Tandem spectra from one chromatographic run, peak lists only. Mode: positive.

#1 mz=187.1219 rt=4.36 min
187.1189:100 | 114.8909:35 | 82.9272:28 | 130.0690:28 |
145.1073:23 | 181.9482:22 | 152.9475:21 | 126.0829:15 |
146.9035:12 | 161.9862:11

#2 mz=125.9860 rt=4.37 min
103.0225:100 | 94.0209:98 | 80.9862:90 | 83.9372:90 |
84.9607:75 | 106.9369:67 | 106.1220:42

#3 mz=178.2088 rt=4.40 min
131.0508:100 | 145.9121:96 | 150.0126:89 | 121.0360:87 |
80.9773:78 | 132.0019:73 | 158.0090:71 | 168.0539:69 |
97.9982:65 | 158.9955:62

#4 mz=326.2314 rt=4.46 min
326.2291:100 | 263.1090:20 | 146.0732:20 | 163.1478:19 |
316.1746:19 | 223.0284:18 | 263.1935:17 | 285.2683:17 |
305.9151:16 | 303.3255:16

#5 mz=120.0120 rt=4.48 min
120.0090:100 | 97.0281:32 | 88.9987:26 | 96.9948:24 |
114.9786:22 | 97.1026:5

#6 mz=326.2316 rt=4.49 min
326.2319:100 | 231.1082:34 | 226.2178:30 | 255.8720:30 |
111.0440:27 | 279.2442:25 | 285.2785:25 | 175.9492:24 |
276.0528:24 | 289.2056:24

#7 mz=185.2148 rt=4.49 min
185.2130:100 | 143.0769:41 | 127.0946:40 | 144.0206:40 |
133.9884:39 | 101.9515:37 | 161.9738:37 | 145.9363:30 |
144.0015:29 | 143.9704:24

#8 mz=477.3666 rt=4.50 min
250.1766:100 | 251.1750:33 | 339.1876:19 | 235.1133:17 |
80.0530:15 | 437.4940:15 | 391.1547:14 | 463.3193:14 |
331.1156:14 | 356.2763:14

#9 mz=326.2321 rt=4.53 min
326.2314:100 | 170.1646:23 | 288.1074:23 | 285.2853:21 |
152.9133:19 | 317.0737:19 | 311.2116:18 | 305.8944:16 |
171.0972:15 | 180.0461:11

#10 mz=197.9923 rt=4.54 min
192.9869:100 | 91.9879:80 | 176.0178:76 | 135.0795:73 |
156.9622:71 | 157.0381:71 | 158.0017:71 | 174.9744:66 |
176.9690:61 | 158.9581:58

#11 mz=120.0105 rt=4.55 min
120.0095:100 | 78.9888:35 | 80.9864:34 | 102.0158:24 |
84.9609:18

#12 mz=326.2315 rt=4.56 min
326.2298:100 | 276.0594:30 | 301.2269:28 | 317.1942:28 |
225.0977:25 | 117.0910:21 | 163.0184:20 | 230.9449:20 |
263.1834:20 | 306.2041:20

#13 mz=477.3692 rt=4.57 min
250.1787:100 | 251.1828:17 | 409.2247:8 | 146.0949:8 |
192.1258:8 | 295.1582:8 | 219.0074:7 | 261.1224:7 |
411.1421:7 | 148.0728:7

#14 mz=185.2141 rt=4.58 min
185.2112:100 | 143.9943:26 | 162.0110:21 | 142.9580:19 |
163.9389:18 | 84.9683:17 | 163.1098:17 | 111.0586:17 |
150.0640:16 | 131.9724:15

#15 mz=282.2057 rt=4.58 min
282.2067:100 | 246.1702:37 | 235.1194:34 | 273.0243:30 |
263.1156:28 | 265.1779:26 | 265.2233:18

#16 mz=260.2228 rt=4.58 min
260.2213:100 | 106.0857:64 | 88.0723:62 | 198.1882:30 |
175.9861:25 | 183.1443:23 | 212.9136:22 | 82.0278:21 |
242.2294:20 | 227.1523:19

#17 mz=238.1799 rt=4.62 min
238.1796:100 | 232.0825:18 | 170.0139:17 | 191.0987:17 |
181.0855:15 | 223.9649:14 | 179.1024:13 | 172.1366:13 |
174.9874:13 | 180.9464:13

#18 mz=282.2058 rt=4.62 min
282.2020:100 | 188.0864:49 | 221.1581:37 | 164.9231:33 |
201.9915:32 | 256.7377:23 | 210.1048:20

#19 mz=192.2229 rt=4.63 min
192.2197:100 | 135.0678:55 | 172.0962:42 | 165.0202:37 |
133.0047:33 | 84.9608:31 | 133.0965:30 | 170.9592:29 |
175.0768:27 | 135.0517:25

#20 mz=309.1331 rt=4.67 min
309.1303:100 | 234.2264:6 | 163.8419:5 | 115.0829:5 |
250.0387:4 | 161.8849:4 | 97.0652:4 | 135.0446:3 |
143.1028:3 | 291.8799:3

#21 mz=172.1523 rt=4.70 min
172.1515:100 | 114.0910:20 | 150.0126:20 | 128.1027:19 |
120.8831:19 | 122.0338:17 | 100.0734:14 | 142.1245:14 |
103.0792:11 | 132.0044:9

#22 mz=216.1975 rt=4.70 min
216.1984:100 | 95.0886:30 | 206.0341:29 | 203.1382:28 |
142.9722:18 | 199.1610:16 | 212.1452:13 | 198.1882:11 |
93.9458:6

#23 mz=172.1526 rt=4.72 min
172.1525:100 | 129.9965:56 | 157.1801:56 | 125.1334:55 |
142.1263:49 | 150.1199:48 | 86.0163:47 | 169.0325:45 |
89.9411:43 | 103.0750:43

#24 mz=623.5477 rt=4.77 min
323.2688:100 | 262.2112:27 | 324.2711:19 | 263.2223:7 |
206.1566:6 | 365.2930:6 | 308.2319:6 | 244.7458:6 |
524.9812:5 | 182.1173:5

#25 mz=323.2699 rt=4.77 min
323.2706:100 | 262.2147:37 | 262.2466:23 | 157.1227:21 |
283.9830:18 | 263.2249:14 | 228.0130:14 | 192.1338:13 |
305.1152:13 | 285.2782:13

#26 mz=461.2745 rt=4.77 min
461.2772:100 | 459.2563:22 | 321.1519:19 | 355.2216:19 |
338.3891:18 | 431.2922:18 | 196.8713:18 | 300.1779:18 |
296.1872:17 | 337.0805:17

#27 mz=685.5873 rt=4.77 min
240.2313:100 | 80.9111:59 | 685.5801:47 | 241.2355:42 |
355.2591:40 | 622.7091:39 | 171.1386:38 | 365.2772:38 |
214.0116:37 | 659.6043:36

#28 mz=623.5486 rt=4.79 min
323.2688:100 | 262.2164:79 | 324.2691:32 | 263.2179:22 |
195.0840:14 | 339.1873:13 | 351.1888:13 | 179.1344:12 |
459.2992:11 | 185.8158:11

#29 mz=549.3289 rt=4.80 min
549.3257:100 | 323.2727:10 | 359.2441:9 | 145.1037:8 |
421.9225:7 | 146.0515:7 | 129.0572:7 | 266.9360:6 |
243.8662:6 | 299.1624:6

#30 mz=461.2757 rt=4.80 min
461.2725:100 | 83.0559:27 | 354.7947:27 | 420.0983:25 |
418.1399:24 | 256.1581:22 | 331.1479:21 | 335.1337:21 |
351.1552:20 | 386.8864:20

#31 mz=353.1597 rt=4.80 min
353.1603:100 | 351.1387:36 | 315.1216:34 | 259.1623:31 |
186.9997:29 | 312.1418:27 | 228.0282:26 | 319.1237:26 |
116.9961:25 | 334.1570:24

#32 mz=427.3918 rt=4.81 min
338.3081:100 | 427.3877:74 | 320.2973:58 | 339.3102:49 |
425.2918:38 | 322.2937:23 | 162.1889:22 | 249.0649:21 |
321.2976:21 | 390.1324:21

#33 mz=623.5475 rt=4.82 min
323.2686:100 | 324.2678:33 | 262.2121:26 | 603.3282:16 |
195.0923:13 | 294.3487:13 | 586.8810:13 | 575.7179:11 |
620.2999:11 | 315.1216:11

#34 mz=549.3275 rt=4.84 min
549.3262:100 | 323.2663:13 | 262.2151:12 | 293.2504:12 |
497.3423:12 | 454.9057:11 | 217.1036:11 | 413.3011:11 |
539.4191:11 | 386.4710:10

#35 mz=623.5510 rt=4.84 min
323.2659:100 | 324.2674:33 | 262.2104:26 | 595.8707:19 |
548.1895:19 | 339.1477:16 | 177.1166:16 | 264.2322:16 |
479.2319:16 | 263.2154:15

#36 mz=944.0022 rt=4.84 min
944.0095:100 | 339.1620:52 | 589.1464:36 | 325.1198:36 |
940.9190:35 | 548.0870:34 | 872.5735:32 | 874.4133:32 |
635.2277:31 | 412.1335:29

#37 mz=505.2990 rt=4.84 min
505.2960:100 | 219.0597:24 | 435.1081:22 | 85.0651:21 |
220.0115:20 | 445.3987:20 | 360.1825:18 | 202.0561:18 |
351.1544:18 | 489.0431:17

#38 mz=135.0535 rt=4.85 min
135.0514:100 | 115.9613:13 | 116.0684:11 | 130.8230:11 |
116.0298:11 | 80.9753:8

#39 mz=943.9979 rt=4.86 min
943.9882:100 | 840.2661:35 | 415.0416:35 | 808.6473:34 |
698.4481:33 | 135.0745:32 | 851.4762:31 | 895.1840:30 |
811.0698:29 | 690.3404:29

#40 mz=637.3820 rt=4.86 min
637.3782:100 | 567.7321:20 | 339.1777:20 | 215.0833:19 |
366.7687:18 | 331.2267:18 | 513.0504:18 | 551.7388:17 |
257.1389:17 | 296.2483:17

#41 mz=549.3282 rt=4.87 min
549.3253:100 | 323.2655:24 | 220.1885:19 | 293.2606:16 |
428.0552:16 | 524.2788:16 | 359.0058:15 | 413.2769:14 |
494.7863:14 | 475.2217:14

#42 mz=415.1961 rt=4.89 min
333.1405:100 | 351.1482:64 | 315.1307:51 | 369.1657:32 |
334.1429:31 | 353.1533:28 | 352.1492:28 | 370.1599:23 |
269.1722:22 | 392.1824:21

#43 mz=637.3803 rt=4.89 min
637.3730:100 | 323.2682:26 | 340.1610:18 | 333.1264:15 |
489.0831:14 | 495.2780:13 | 509.0852:12 | 341.1458:12 |
607.2810:12 | 226.1666:11

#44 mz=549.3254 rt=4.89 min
549.3237:100 | 323.2735:81 | 547.3082:51 | 361.2102:47 |
436.1836:45 | 509.0224:38 | 221.1371:37 | 296.2191:36 |
511.1830:34 | 405.7150:32

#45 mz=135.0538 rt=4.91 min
135.0516:100 | 123.5361:32 | 126.3780:27 | 112.2628:26 |
101.8571:12

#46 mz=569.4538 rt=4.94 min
296.2201:100 | 297.2240:13 | 294.2386:12 | 296.2769:11 |
272.2589:8 | 540.2061:7 | 131.0737:6 | 251.2670:6 |
273.2608:6 | 340.1515:6

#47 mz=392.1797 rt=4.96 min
351.1519:100 | 369.1573:84 | 315.1258:79 | 333.1415:66 |
390.3242:61 | 352.1467:51 | 303.1033:42 | 360.1558:38 |
333.1329:36 | 353.1434:34

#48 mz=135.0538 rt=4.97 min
135.0511:100 | 88.0367:33

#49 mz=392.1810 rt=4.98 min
351.1501:100 | 333.1396:48 | 369.1555:47 | 315.1318:37 |
283.1021:26 | 310.1102:26 | 202.0592:25 | 287.1893:24 |
360.1640:24 | 387.1794:24

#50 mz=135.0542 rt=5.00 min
135.0523:100 | 112.6318:25

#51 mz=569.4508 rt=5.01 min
296.2191:100 | 506.9698:23 | 535.2892:23 | 296.0367:23 |
567.3162:22 | 294.2470:21 | 297.2321:21 | 336.1100:21 |
295.1989:21 | 551.2774:18

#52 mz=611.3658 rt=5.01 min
317.1821:100 | 425.1435:54 | 506.5892:53 | 511.7637:53 |
299.1451:51 | 243.1120:50 | 381.0871:49 | 548.0414:49 |
551.6137:47 | 609.2820:42

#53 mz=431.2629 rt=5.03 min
431.2596:100 | 287.1792:53 | 343.0108:46 | 211.9855:40 |
409.1837:40 | 97.0377:39 | 321.1482:39 | 399.2234:35 |
367.1349:35 | 370.3698:33

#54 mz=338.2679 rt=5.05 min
338.2636:100 | 298.1654:90 | 321.2481:90 | 205.9909:87 |
97.1004:78 | 163.1120:73 | 200.9413:72 | 299.1656:62 |
236.9187:50 | 324.1814:50

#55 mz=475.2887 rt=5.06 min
475.2860:100 | 429.7858:34 | 242.8793:29 | 254.8037:27 |
441.1576:26 | 288.8940:26 | 219.0835:25 | 473.2733:24 |
354.1166:23 | 333.1375:22

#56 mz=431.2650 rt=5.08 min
431.2643:100 | 429.2811:85 | 418.2943:61 | 429.1595:48 |
318.1331:43 | 362.8909:43 | 251.0871:40 | 207.1029:38 |
392.2840:38 | 371.0364:37

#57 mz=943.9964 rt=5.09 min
943.9829:100 | 219.0601:32 | 591.6605:31 | 253.1873:28 |
701.8755:26 | 666.0409:25 | 839.2247:25 | 733.8784:25 |
809.6674:25 | 593.3549:23

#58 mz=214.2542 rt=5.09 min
214.2533:100 | 174.9690:19

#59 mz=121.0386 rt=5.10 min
79.0157:100 | 121.0382:87 | 84.9571:65

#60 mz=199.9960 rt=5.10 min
157.9640:100 | 199.9957:94 | 181.9859:73 | 158.9554:60 |
177.9783:59 | 128.9510:58 | 176.9798:55 | 197.0333:53 |
184.1089:46 | 137.9656:36

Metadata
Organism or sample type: Homo sapiens
Mass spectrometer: maXis
Method: C18 reverse phase, ESI positive, maXis
Extract: ethanol-water (1:1)
Clinical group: healthy
Material: hand skin swab
Dataset: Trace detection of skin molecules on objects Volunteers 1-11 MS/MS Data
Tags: proteomics
